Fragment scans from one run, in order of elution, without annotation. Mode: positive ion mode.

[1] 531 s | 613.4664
149.0559:36 167.0681:39 169.0474:54 193.0457:32 195.0607:66 221.0424:79 222.0461:32 223.0545:68 239.0508:60 241.0665:100

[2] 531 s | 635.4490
364.2065:12 409.1828:9 465.3268:9 505.3276:8 521.3093:35 522.3040:18 523.3333:31 524.3260:12 633.4303:79 635.4437:100

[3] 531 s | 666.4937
216.1420:20 244.1328:30 262.1418:46 280.1508:26 288.1209:20 290.1350:51 308.1440:100 309.1476:27 351.2747:13 351.2921:15

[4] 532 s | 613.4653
169.0462:69 179.0342:64 195.0616:88 197.0814:29 210.0735:29 221.0434:100 222.0469:28 223.0594:57 239.0542:82 241.0693:89

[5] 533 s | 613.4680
149.0582:45 169.0499:66 179.0303:23 195.0641:26 197.0797:47 210.0773:43 221.0466:100 223.0608:35 238.0714:23 241.0721:53

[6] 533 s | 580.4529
150.0865:9 163.1086:20 190.1223:31 192.1351:31 218.1169:19 220.0918:8 236.1290:18 262.1039:19 264.1199:100 265.1223:23

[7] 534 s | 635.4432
105.0304:11 216.1429:11 219.9947:13 287.1598:11 411.1942:20 521.3112:16 523.3229:42 578.4480:14 633.4313:58 635.4409:100

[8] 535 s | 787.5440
184.0634:13 195.0049:24 209.0860:15 311.1138:17 705.5480:25 707.5541:12 727.5206:54 727.5708:12 728.5303:24 787.5447:100

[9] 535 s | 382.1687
95.0909:5 144.1357:5 165.9757:13 166.9804:18 199.9625:100 200.9675:12 284.2954:5 340.3558:89 341.3557:28 342.3558:4

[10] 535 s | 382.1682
113.1343:6 125.0959:7 165.9736:29 166.9840:33 199.9644:100 201.0338:5 201.9612:8 287.1827:6 340.3555:98 341.3622:16

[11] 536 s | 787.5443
356.9934:11 377.1745:11 447.2959:13 563.3742:12 676.4189:13 705.5396:16 727.5182:26 728.5222:10 784.1203:15 787.5455:100

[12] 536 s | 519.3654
149.0832:14 184.0834:14 251.0440:37 358.0050:14 362.3349:15 363.1398:15 363.1712:66 407.2400:38 408.2366:17 519.3641:100

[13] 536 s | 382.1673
95.0837:6 165.9759:35 166.9846:14 167.9723:6 199.9279:7 199.9641:100 200.9680:20 201.9553:18 340.3524:26 341.3582:14

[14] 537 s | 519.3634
131.0745:5 209.0585:6 250.1429:12 251.0540:5 312.2085:6 363.1754:7 391.0009:6 407.2420:8 517.3802:6 519.3652:100

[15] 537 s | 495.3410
109.0628:39 137.0566:19 153.0659:15 172.8618:16 181.0484:100 215.8111:14 263.1284:16 383.2272:20 384.2159:21 495.3424:76

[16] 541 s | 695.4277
190.8906:4 289.1691:4 322.1275:4 335.2878:4 362.3271:4 408.1181:4 413.3297:4 577.5211:8 597.5829:4 695.4260:100

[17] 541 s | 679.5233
115.0842:17 279.1348:43 353.2067:22 391.2625:100 392.2639:15 409.2688:30 465.3283:19 521.4019:34 567.3976:21 679.5227:22

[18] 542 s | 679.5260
115.0839:30 251.1318:16 279.1277:19 353.2036:19 391.2583:100 392.2599:44 409.2663:20 437.3366:22 521.3891:30 595.4661:22

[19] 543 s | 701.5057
191.0649:12 224.0616:11 287.1314:10 341.0140:11 394.3579:13 459.3117:38 563.4910:28 564.5179:13 589.3807:27 701.5038:100

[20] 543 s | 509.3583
123.0827:15 171.1585:15 232.9588:12 285.1530:13 362.0956:12 397.2342:32 398.2391:22 404.7777:11 491.2471:14 509.3596:100

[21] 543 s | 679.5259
335.1953:100 336.2029:17 353.2058:26 391.2542:15 465.3290:37 483.3380:14 521.3862:24 595.4662:16 596.4613:14 679.5178:12

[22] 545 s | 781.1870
223.0598:15 225.0512:13 267.0042:15 281.0510:25 299.0696:14 305.1496:16 355.0672:23 357.0616:19 373.0807:13 781.1806:100

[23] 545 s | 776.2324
223.0637:28 281.0529:20 299.0615:20 341.0162:30 355.0714:100 356.0700:40 357.0703:26 359.0297:39 371.1035:16 429.0882:21

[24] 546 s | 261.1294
97.0117:21 130.0683:9 131.0859:9 136.0739:16 176.0957:10 184.0971:13 203.0487:17 219.1365:13 261.1293:100

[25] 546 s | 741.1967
149.0462:24 239.0927:34 281.0492:87 299.0585:100 300.0667:26 326.9635:20 341.0133:35 359.0287:66 360.0290:20 415.0353:26

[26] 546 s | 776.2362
223.0618:37 225.0390:26 281.0500:38 285.0092:26 299.0654:57 305.1490:24 341.0195:60 355.0702:100 356.0726:39 357.0669:41

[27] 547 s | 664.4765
115.0840:14 234.1520:15 278.1344:23 280.1482:13 396.2458:19 440.2262:20 509.3635:15 552.3504:38 553.3573:16 664.4814:100

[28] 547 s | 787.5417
240.0814:13 265.1107:20 290.1309:15 407.2952:17 704.4745:16 705.5425:20 727.5195:17 728.5263:23 784.1782:14 787.5356:100

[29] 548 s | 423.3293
167.0484:12 198.1337:11 207.0820:9 221.1033:9 223.1190:15 237.1310:15 308.2138:8 335.2381:41 353.1820:11 423.3268:100

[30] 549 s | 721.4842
189.1221:20 204.0738:23 267.0881:34 295.1609:18 308.1568:35 310.1653:18 350.1602:41 661.4703:21 719.4743:83 721.4861:100

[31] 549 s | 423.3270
123.1178:16 181.0674:31 195.0798:16 223.1113:49 237.1290:61 261.2202:16 335.2372:19 336.2504:18 421.2025:18 423.3311:100

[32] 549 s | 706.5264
260.1261:12 324.1385:17 370.1465:17 436.2651:13 438.2820:15 464.2467:11 482.2762:35 594.4079:39 595.4147:20 706.5229:100

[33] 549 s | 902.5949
209.0663:7 406.1923:14 487.2381:7 507.3063:6 688.4933:6 843.5588:6 899.5815:11 899.6581:6 900.5656:8 902.5986:100

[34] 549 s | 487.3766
131.0853:10 143.0841:100 144.0876:8 157.1005:11 189.0864:15 199.1022:12 217.1280:12 227.1071:11 390.1982:10 475.3596:11

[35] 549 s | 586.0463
124.1087:14 187.1462:13 193.1376:14 255.2132:13 257.2255:25 393.9744:17 455.9803:32 558.0168:100 559.0314:28 583.2757:16

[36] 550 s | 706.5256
260.1304:16 306.1316:54 326.1608:20 370.1507:20 418.2570:19 438.2841:16 482.2756:63 594.4005:85 595.4048:25 706.5291:100

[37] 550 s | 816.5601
175.1080:8 265.1018:10 283.1127:7 436.2279:10 704.4326:10 756.5405:15 757.5294:9 814.5269:56 815.0263:17 816.5602:100

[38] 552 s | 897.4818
415.1772:14 457.1881:16 471.2238:14 563.2276:100 564.2232:37 619.2835:52 620.2802:18 675.3550:56 676.3555:14 815.0344:15

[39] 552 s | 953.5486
205.1190:40 353.1808:31 563.2278:100 564.2293:38 564.2599:34 619.2902:49 675.3591:90 676.3571:44 731.4157:44 732.4346:45

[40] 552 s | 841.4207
205.1144:39 337.1706:44 362.1568:100 415.1685:35 416.1626:37 477.1849:35 563.2224:76 564.2227:37 619.2826:89 620.2831:42

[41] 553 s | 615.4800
177.0874:100 178.0904:10 193.1192:49 194.1230:6 195.0640:12 223.0604:7 241.0706:9 309.2023:15 337.2341:17 469.3470:12

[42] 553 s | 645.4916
177.0864:100 178.0890:10 193.1175:46 265.1728:19 286.1381:22 304.1598:9 309.1978:14 337.2297:19 360.2109:10 378.2251:21

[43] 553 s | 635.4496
132.0793:5 313.1780:4 409.2188:4 411.1981:7 521.3002:12 523.3275:29 524.3226:5 525.3325:4 633.4302:45 635.4505:100

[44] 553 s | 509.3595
285.1045:21 286.1191:5 324.2091:9 325.8037:5 397.2339:44 398.2466:7 399.2403:8 427.1980:6 507.3195:7 509.3580:100

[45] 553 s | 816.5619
222.1772:9 362.1640:15 644.4127:15 650.4444:7 701.4847:8 756.5371:28 757.5428:13 814.5469:38 815.0274:9 816.5617:100

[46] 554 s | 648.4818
177.0871:40 190.1248:28 193.1178:19 286.1425:82 304.1527:41 350.1581:20 378.2224:100 379.2291:30 406.2186:37 648.4897:27

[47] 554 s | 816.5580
229.1902:6 293.1733:6 323.1126:6 334.1672:6 362.1585:7 462.2284:7 670.4731:7 756.5499:14 814.5461:31 816.5681:100

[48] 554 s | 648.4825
190.1198:38 245.1157:21 286.1436:73 304.1514:44 322.1614:28 360.2128:23 378.2270:100 379.2315:21 406.2212:48 648.4788:35

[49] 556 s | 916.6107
107.0877:12 205.0827:15 304.1513:12 331.1600:10 370.1968:10 417.2260:10 644.9922:10 748.6085:10 914.6050:23 916.6113:100

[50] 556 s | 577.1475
187.1102:84 188.1121:16 215.1765:13 229.1566:10 243.1729:33 261.1281:16 354.0948:23 410.1598:100 411.1651:35 577.1490:18

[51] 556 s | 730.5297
228.0875:9 229.0909:12 239.0910:9 255.0844:15 617.3901:8 618.3903:21 618.4161:15 667.5357:10 728.5034:24 730.5241:100

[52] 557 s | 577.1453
173.1327:11 187.1097:82 215.1798:18 229.1593:13 243.1721:37 261.1309:14 354.0981:22 410.1592:100 411.1626:29 577.1531:14

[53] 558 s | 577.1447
187.1118:65 188.1143:20 201.1648:19 243.1699:41 261.1287:23 354.0917:43 410.1562:100 411.1696:27 575.4044:10 577.1431:30

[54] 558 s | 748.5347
95.0789:12 151.1489:17 304.1492:12 346.2548:11 424.3505:13 637.4177:13 688.5180:25 689.4851:11 689.5337:24 748.5369:100

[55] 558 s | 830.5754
101.0629:5 288.1586:6 332.1600:10 334.1694:13 770.5552:11 771.5605:6 827.6207:6 828.1444:6 828.5659:15 830.5745:100

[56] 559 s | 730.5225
237.0779:10 239.0923:9 294.1318:44 417.2917:10 477.3228:33 478.3227:12 616.3918:8 618.3864:16 728.5029:17 730.5189:100

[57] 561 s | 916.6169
315.1600:11 378.1663:11 416.1851:11 670.4217:12 836.6177:11 854.5629:12 856.5871:23 857.5873:13 912.6235:11 916.6126:100

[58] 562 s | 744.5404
137.1237:7 332.1412:6 603.5430:10 604.5391:8 631.3995:12 632.4091:14 684.5224:6 742.5067:9 742.5327:9 744.5399:100

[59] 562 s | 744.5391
137.0996:9 150.0883:8 332.1531:9 572.3836:8 603.5317:10 630.4161:10 632.4171:13 684.5519:7 742.5247:14 744.5396:100

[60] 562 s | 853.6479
203.1005:22 214.1529:32 288.1631:24 334.1625:81 335.1568:20 352.1752:100 353.1793:36 354.1821:27 388.1308:19 853.6464:47

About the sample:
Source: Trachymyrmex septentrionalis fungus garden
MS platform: maXis
Method: reverse phase C18, ESI positive, maXis Q-TOF
Extract: dichloromethane-methanol 2:1
Latitude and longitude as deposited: 34.58 N, 78.45 W
Material: fungus garden
Dataset: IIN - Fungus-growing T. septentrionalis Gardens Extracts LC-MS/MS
